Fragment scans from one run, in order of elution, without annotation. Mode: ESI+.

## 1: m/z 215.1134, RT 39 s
84.9287	118
87.9853	55
88.9212	43
131.9040	75
132.8801	35
133.9002	30
134.8599	72
140.9348	72
156.0833	43
158.0613	46
165.9905	59
168.9579	53
186.0173	37
186.9459	43
188.0093	48
191.9725	62
192.8628	23
195.9769	69
196.8973	73
204.9142	48
212.1191	58
215.1127	1000

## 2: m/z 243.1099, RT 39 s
122.9488	45
123.0545	90
140.9651	55
141.9362	62
153.9026	92
159.9481	110
175.0780	80
178.8664	82
178.9046	112
179.9593	77
180.9708	72
181.1341	90
190.8526	75
196.9111	85
199.9779	65
215.1174	77
216.9108	92
219.0095	85
225.0868	77
228.9272	97
243.1107	1000

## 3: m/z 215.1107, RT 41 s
90.9190	30
115.9313	34
127.0500	30
131.9041	105
132.8672	28
158.9021	33
165.8787	24
167.9282	26
168.9101	26
172.0753	28
172.9468	29
172.9783	23
173.0885	84
180.9257	35
191.9924	27
192.8552	26
195.0048	30
204.9691	44
209.9857	23
215.1120	1000

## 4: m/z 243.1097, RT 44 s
139.0481	37
140.9375	25
150.9616	27
153.0509	21
155.0413	27
158.0487	25
161.0501	26
172.9464	28
174.0703	28
184.9740	34
185.8599	22
198.0848	54
198.9666	15
204.8921	32
214.0945	23
215.1145	227
216.0940	20
217.0960	19
243.1085	1000

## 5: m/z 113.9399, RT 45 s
82.9529	87
90.9192	70
113.9367	1000

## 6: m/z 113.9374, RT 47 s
90.9188	119
100.9170	41
113.9362	1000

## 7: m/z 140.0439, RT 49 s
107.0755	129
116.9459	79
121.0754	81
128.0165	112
129.9554	91
140.0435	1000

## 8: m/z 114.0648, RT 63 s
78.9996	408
90.9180	663
91.9179	408
100.9144	622
108.9312	398
114.0645	1000

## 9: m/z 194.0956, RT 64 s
82.9510	73
84.9278	46
116.9083	61
130.9803	159
136.9092	54
137.9473	100
153.9236	46
154.9463	61
158.9564	98
164.9736	152
176.0109	35
188.9043	52
194.0991	1000

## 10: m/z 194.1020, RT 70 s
84.9299	58
99.9520	47
113.9105	32
130.9403	66
130.9771	73
135.0195	405
137.0696	61
143.0650	80
146.9493	50
148.9863	47
150.9459	65
151.9368	73
152.9223	58
153.9302	85
164.9618	51
172.0862	83
173.9089	88
175.0239	58
176.9274	43
176.9749	103
177.1074	53
181.9623	63
194.0990	1000

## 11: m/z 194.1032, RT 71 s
100.9031	215
107.9296	215
112.9653	147
130.9781	730
135.0201	1000
136.0205	380
146.9139	172
148.9563	209
150.9748	215
152.9362	239
160.9785	209
166.1011	184
172.9297	221
172.9660	215
176.9953	172

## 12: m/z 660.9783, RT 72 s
175.0589	500
186.9074	357
279.8895	357
349.7575	607
361.2737	476
366.9417	310
416.8711	441
426.8834	429
452.8108	310
513.7595	298
518.0029	345
522.7296	369
531.9185	262
544.8137	345
546.7712	262
565.2692	333
574.0469	405
582.0068	464
582.7390	262
592.4189	214
595.3594	202
600.8075	369
603.1468	405
616.8444	310
622.0173	333
623.9753	369
640.9922	488
660.9811	1000

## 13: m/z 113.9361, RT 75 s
90.9209	186
100.9128	44
113.9375	1000

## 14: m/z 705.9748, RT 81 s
83.0281	63
84.0497	82
86.0644	47
226.8817	39
247.9819	61
269.9210	61
378.7891	55
407.1896	54
447.0972	39
448.7140	59
480.7839	48
494.7972	63
497.7935	41
504.9762	59
512.7628	45
521.8680	72
566.9130	50
569.7992	66
581.7856	66
588.8088	29
602.0350	72
604.6346	50
613.7795	79
632.1840	43
633.7188	61
637.8786	41
644.0083	1000
645.0113	301
649.8063	59
658.0078	45
690.0068	36
705.9826	191

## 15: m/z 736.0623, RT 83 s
113.0811	47
115.0088	130
123.0516	55
300.9156	30
346.8196	42
373.9149	24
423.5181	37
434.8859	38
451.8723	56
458.3687	68
492.7809	38
509.6758	42
519.7228	27
529.7193	51
530.6566	28
554.3915	89
582.8274	56
596.3511	39
598.7502	32
622.0280	90
644.0113	1000
644.7125	51
645.0123	216
664.6861	32
675.6877	23
695.9160	27
714.9631	32

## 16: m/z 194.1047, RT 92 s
105.9218	365
107.0244	290
128.0243	449
130.9770	795
135.0184	1000
152.9259	393
163.0656	421
164.9647	206
170.9195	271
170.9531	187
176.9831	206
188.9047	346

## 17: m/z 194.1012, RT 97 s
107.0206	148
116.9043	103
135.0184	529
136.0245	120
136.9030	120
138.9762	134
146.9291	55
148.9866	113
152.0800	103
164.9595	69
194.0995	1000

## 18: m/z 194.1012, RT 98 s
90.9451	69
107.0236	163
114.9854	124
129.9315	96
133.0650	69
134.8664	73
135.0220	563
146.9468	66
148.9894	79
151.9458	129
158.9921	75
166.0699	47
169.9530	71
170.9362	81
170.9876	62
174.9184	101
194.0990	1000

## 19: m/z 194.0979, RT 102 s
82.9892	77
84.9282	90
130.9786	130
133.0025	108
135.0181	217
136.0294	119
136.9164	98
138.9817	98
140.9335	114
152.9455	119
155.0964	56
156.0455	138
170.9554	272
176.9837	82
184.9253	111
194.0974	1000

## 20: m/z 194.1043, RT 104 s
89.0291	167
107.0201	151
107.9329	124
111.9120	140
114.9306	147
134.9172	109
134.9751	116
135.0197	1000
136.9060	132
140.9408	143
146.9964	190
151.9234	128
164.9605	124
169.0126	136
170.9392	318
182.9981	66

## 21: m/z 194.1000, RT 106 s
84.9286	50
93.9535	56
130.9771	50
134.9193	99
135.0206	243
136.0253	46
151.0916	61
151.9588	91
152.9378	24
153.0730	45
158.0647	54
160.9691	50
167.0040	46
168.9611	92
169.9420	57
169.9588	46
170.9510	37
172.9947	53
176.9875	54
194.0988	1000

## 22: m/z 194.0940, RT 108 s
82.9902	125
86.0656	132
90.9473	96
92.9366	118
100.9044	162
107.0209	99
130.9760	324
132.0242	88
132.9665	176
134.9186	121
135.0194	1000
137.0682	99
148.9664	250
148.9865	92
151.0852	147
154.9844	121
168.9455	118
172.9177	121
176.9825	96
182.9702	99
185.0036	129
192.0904	154

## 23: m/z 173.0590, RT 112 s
84.9279	68
87.9876	89
90.8741	98
103.9813	48
109.9825	85
125.9631	98
127.9300	87
130.9383	65
131.9038	85
131.9791	1000
132.8548	46
132.9849	89
133.9025	59
133.9902	35
143.9735	70
149.9175	113
149.9910	333
173.0616	85

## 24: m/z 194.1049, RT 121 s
93.0414	387
112.9654	387
126.0254	450
130.9848	575
134.9679	400
135.0240	1000
136.0235	525
143.0150	412
148.9865	375
149.9656	350
151.9371	438
157.9380	400
166.9535	338
167.0246	338
168.9547	362
169.9380	338
184.9682	412

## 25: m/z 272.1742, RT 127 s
84.9271	93
95.0566	106
111.0173	138
123.0881	87
129.0116	90
130.8656	122
161.9636	135
176.9858	135
185.0867	93
193.9753	119
197.0628	83
198.9633	135
210.9052	103
226.9663	125
231.8758	51
232.9839	141
236.0160	128
240.9562	128
255.1046	74
255.1953	103
257.9573	61
270.0656	83
272.1712	1000

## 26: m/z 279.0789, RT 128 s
84.9260	65
92.0220	91
108.0153	169
122.0452	91
124.0611	569
125.0652	149
130.9761	63
138.9832	54
151.9117	119
152.8736	87
153.0024	74
155.9906	260
156.9933	84
164.9000	128
170.8622	46
181.9180	50
186.0126	177
187.0150	69
195.8959	108
204.0283	257
205.0437	121
211.9678	59
213.0924	186
221.0361	56
223.0824	80
230.9398	65
234.9414	52
237.9264	52
240.0240	65
243.9722	80
247.9360	74
249.9233	89
251.0506	84
258.9429	48
261.9144	84
279.0760	1000

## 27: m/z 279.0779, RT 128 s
81.0130	7
84.9844	8
92.0215	67
94.9826	5
95.0321	12
97.9614	6
108.0169	72
109.0173	8
110.0200	5
118.0009	10
122.0444	6
123.0527	5
124.0621	193
125.0619	14
140.8887	5
155.9878	148
156.9938	10
169.0379	7
169.9313	5
184.8914	8
186.0134	231
187.0158	16
193.9550	6
196.8363	6
197.0882	12
204.0247	231
205.0246	6
213.0970	47
214.9063	8
249.9524	5
253.9348	7
254.9105	6
254.9426	12
268.9084	6
270.8939	8
279.0782	1000

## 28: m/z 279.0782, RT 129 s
92.0199	43
93.0272	7
108.0177	66
122.0449	22
123.0510	7
124.0615	201
125.0654	7
155.9888	205
156.9933	18
186.0141	179
187.0176	16
196.0679	6
204.0259	168
205.0286	18
213.0962	40
214.0999	9
279.0780	1000

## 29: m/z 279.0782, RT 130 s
92.0198	48
93.0255	7
108.0165	86
109.0202	6
122.0446	13
124.0615	233
125.0643	16
155.9893	200
156.9922	12
186.0140	223
187.0161	16
188.0074	8
204.0264	197
205.0288	19
213.0962	49
214.1008	7
279.0787	1000

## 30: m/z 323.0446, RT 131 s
98.8915	64
142.9238	64
149.8794	73
155.0462	71
164.9909	77
165.0727	84
181.0261	58
207.0216	91
209.9859	106
224.8806	95
244.8764	64
261.8392	82
263.8479	113
278.0527	82
278.8572	46
284.1231	35
284.1748	44
296.8561	49
301.0830	66
303.0661	95
303.2857	44
317.0810	55
320.9474	77
323.0407	1000

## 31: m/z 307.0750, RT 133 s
83.0529	58
93.0087	80
123.0499	148
124.0597	143
148.0281	164
152.9187	56
163.0922	80
169.0694	73
177.0773	40
181.8407	75
186.0139	48
190.0806	80
207.8598	71
219.1263	95
221.1084	47
222.8372	47
224.0058	45
239.9723	38
241.0889	163
262.8435	56
263.0621	32
265.8419	47
280.8614	47
289.1662	37
299.1725	38
302.8014	30
305.0335	40
305.1192	53
307.0782	1000

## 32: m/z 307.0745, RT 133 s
111.8640	88
120.0175	88
124.0613	388
140.0403	86
148.0249	59
159.0578	77
162.8557	95
184.9882	54
186.0155	84
193.0645	63
209.0106	41
215.9907	102
225.8988	75
232.9112	88
232.9342	82
242.0945	59
253.1962	70
254.8513	75
255.0458	70
261.8899	68
267.8341	57
270.8970	79
271.9760	79
276.0280	59
280.8833	73
281.7290	86
286.9405	93
289.0230	77
296.8860	73
303.9063	66
305.1531	73
307.0744	1000

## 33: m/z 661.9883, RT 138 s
90.9454	92
115.0115	116
139.0160	92
140.8933	86
179.0588	67
207.0445	67
227.8895	89
234.8485	135
242.9056	86
252.9084	73
336.8860	86
353.2904	111
355.2949	81
368.8737	92
392.8958	65
393.9754	73
418.9196	65
432.9757	65
472.8653	84
487.7634	78
490.7718	81
499.7111	73
510.7612	70
516.3080	129
540.7903	92
553.0045	92
574.8873	81
581.2859	78
590.8025	132
602.0229	132
602.2106	102
622.0212	154
625.0263	86
659.6819	78
659.9880	1000
660.1205	100

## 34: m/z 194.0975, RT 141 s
89.0310	163
114.9308	73
118.9385	68
130.9774	95
135.0203	336
136.0243	75
138.9232	56
147.9437	100
148.9498	61
148.9895	90
149.0679	85
151.0206	109
152.0170	83
153.9262	68
170.9954	95
194.1004	1000

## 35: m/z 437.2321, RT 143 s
130.9764	119
184.0883	119
212.8914	88
224.8686	109
248.0045	204
258.9077	65
264.8905	122
274.9875	133
278.0471	194
288.3295	112
298.9165	136
302.8639	116
308.9979	146
319.1501	85
329.9773	105
334.8716	122
339.8843	160
341.7980	54
351.8936	136
352.0440	136
364.4430	119
370.2083	136
372.0081	126
382.9188	160
386.9217	105
390.9487	150
401.8524	119
402.3233	102
403.8464	167
406.4546	71
412.8683	116
434.1848	204
437.2307	1000

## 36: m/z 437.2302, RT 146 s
122.0674	121
140.0458	112
162.8751	76
188.8923	97
194.9145	65
237.9434	126
243.9192	79
258.8640	112
266.9032	53
288.9084	159
310.9636	76
313.1971	109
314.8684	147
316.8502	124
318.8775	74
325.9631	118
335.1711	94
359.2400	121
369.1277	82
382.8541	197
394.7535	91
430.2345	150
431.8352	74
437.2331	1000

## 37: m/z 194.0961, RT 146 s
83.0182	53
99.9593	79
108.9333	33
114.9433	56
125.1052	51
134.9157	104
134.9672	56
135.0194	224
136.0254	43
146.9890	56
156.8691	48
156.9843	62
159.9456	42
167.0031	87
169.1009	34
172.0243	74
176.8751	53
190.0011	51
194.1000	1000

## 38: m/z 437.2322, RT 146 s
130.9747	77
143.0085	77
160.9028	119
160.9593	135
168.9999	88
214.8625	69
223.8999	91
232.9649	110
244.9020	77
254.8356	80
276.8962	94
290.9146	55
294.8841	80
302.8719	97
320.8898	64
322.8405	97
330.8658	119
344.8047	55
354.0888	94
370.9549	61
377.0067	64
377.1465	61
382.9061	102
393.3413	138
393.8492	133
394.9956	75
411.8695	72
430.9200	102
437.2261	1000

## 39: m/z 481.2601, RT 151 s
126.9726	65
204.0771	91
205.8910	81
206.9875	44
232.9166	69
237.0874	46
254.9093	48
273.9359	75
276.8197	87
281.1228	81
282.9329	42
290.9532	42
307.8590	117
328.8888	40
362.8380	65
368.9852	71
372.9236	65
379.8670	46
387.8874	75
390.0007	59
396.8870	46
401.2469	79
412.9003	46
422.8544	83
432.6743	85
445.0100	69
446.1374	59
460.9419	63
461.0121	83
461.2734	51
476.8356	36
477.7615	59
481.2563	1000

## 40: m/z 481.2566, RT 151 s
130.9824	33
134.9420	38
143.0152	37
220.9292	35
242.9234	49
261.8461	68
264.9603	60
278.9873	37
295.1389	43
295.1906	47
296.8843	34
309.1219	38
311.1827	37
311.9269	41
314.9269	52
317.0014	38
326.0134	34
341.9096	49
345.9111	38
353.8535	32
356.9070	44
365.8266	33
371.8188	35
375.1384	41
379.9394	57
390.9434	39
398.7847	43
401.7993	49
415.0934	52
424.8319	37
425.8658	80
434.9016	58
452.4108	34
452.4901	51
472.9479	41
481.2568	1000

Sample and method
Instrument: maXis
Run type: blank
Dataset: 20200205 FecalKit LCMS Evaluation
Repository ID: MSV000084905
